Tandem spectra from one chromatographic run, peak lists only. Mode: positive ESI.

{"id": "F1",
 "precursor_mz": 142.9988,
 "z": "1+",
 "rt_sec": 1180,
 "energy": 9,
 "MZ": [103.0316, 111.0403, 115.0518, 142.9964],
 "relInt": [72, 100, 19, 35]}

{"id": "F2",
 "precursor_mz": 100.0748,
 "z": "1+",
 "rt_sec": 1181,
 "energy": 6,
 "MZ": [100.0406, 100.0780],
 "relInt": [54, 100]}

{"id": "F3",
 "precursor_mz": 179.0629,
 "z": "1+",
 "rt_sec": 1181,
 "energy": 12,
 "MZ": [102.0101, 102.0200, 103.0109, 104.0064, 121.0217, 123.0173, 162.0484],
 "relInt": [8, 7, 8, 12, 100, 7, 6]}

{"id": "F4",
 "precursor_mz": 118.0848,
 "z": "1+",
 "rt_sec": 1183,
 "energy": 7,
 "MZ": [115.0085, 118.0845],
 "relInt": [1, 100]}

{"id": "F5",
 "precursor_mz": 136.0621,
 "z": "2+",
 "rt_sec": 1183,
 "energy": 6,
 "MZ": [107.0403, 107.1804, 119.0307, 136.0585],
 "relInt": [10, 5, 10, 100]}

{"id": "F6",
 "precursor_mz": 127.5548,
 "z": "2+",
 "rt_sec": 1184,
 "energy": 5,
 "MZ": [102.0443, 103.0530, 109.0634, 109.0995, 111.0232, 111.0437, 111.2676, 129.0891, 129.9910, 130.0836, 130.1551],
 "relInt": [25, 30, 90, 100, 78, 31, 8, 41, 54, 23, 47]}

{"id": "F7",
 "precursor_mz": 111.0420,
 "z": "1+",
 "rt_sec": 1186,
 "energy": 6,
 "MZ": [110.0554, 111.0423, 111.0788],
 "relInt": [3, 100, 12]}

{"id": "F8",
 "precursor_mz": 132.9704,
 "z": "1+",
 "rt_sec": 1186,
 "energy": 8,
 "MZ": [105.0708, 113.9618, 114.0548, 132.9696],
 "relInt": [58, 96, 100, 83]}

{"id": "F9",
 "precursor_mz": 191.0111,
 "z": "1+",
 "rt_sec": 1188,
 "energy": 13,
 "MZ": [100.0358, 101.0159, 101.9365, 102.0096, 103.0318, 105.0280, 109.0708, 112.0736, 114.0138, 116.0237, 117.9672, 130.9658, 131.9692, 132.8870, 132.9008, 132.9701, 133.0400, 133.9656, 133.9853, 136.0815, 146.0233, 147.0184, 148.9422, 150.9385, 161.0864, 173.0285, 173.0932, 174.8738],
 "relInt": [8, 20, 18, 28, 46, 7, 15, 6, 16, 8, 8, 13, 10, 10, 18, 100, 33, 10, 8, 6, 9, 11, 52, 6, 8, 10, 9, 11]}

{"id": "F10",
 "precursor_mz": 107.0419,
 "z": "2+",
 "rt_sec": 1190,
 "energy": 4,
 "MZ": [106.0835, 107.0225, 107.0579, 108.0408, 108.0658, 108.0774],
 "relInt": [10, 22, 22, 42, 59, 100]}

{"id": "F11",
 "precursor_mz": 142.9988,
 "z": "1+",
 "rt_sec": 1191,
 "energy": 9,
 "MZ": [105.1030, 114.0631, 128.0658],
 "relInt": [8, 100, 21]}

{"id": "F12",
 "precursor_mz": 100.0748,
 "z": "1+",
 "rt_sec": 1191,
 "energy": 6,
 "MZ": [100.0218, 100.0385, 100.0824, 100.1151],
 "relInt": [12, 34, 100, 9]}

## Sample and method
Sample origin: Homo sapiens
Acquired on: Agilent 6550 QTOF
Clinical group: unexplained infertility
Method: RPLC positive mode
Material: follicular fluid
Sample: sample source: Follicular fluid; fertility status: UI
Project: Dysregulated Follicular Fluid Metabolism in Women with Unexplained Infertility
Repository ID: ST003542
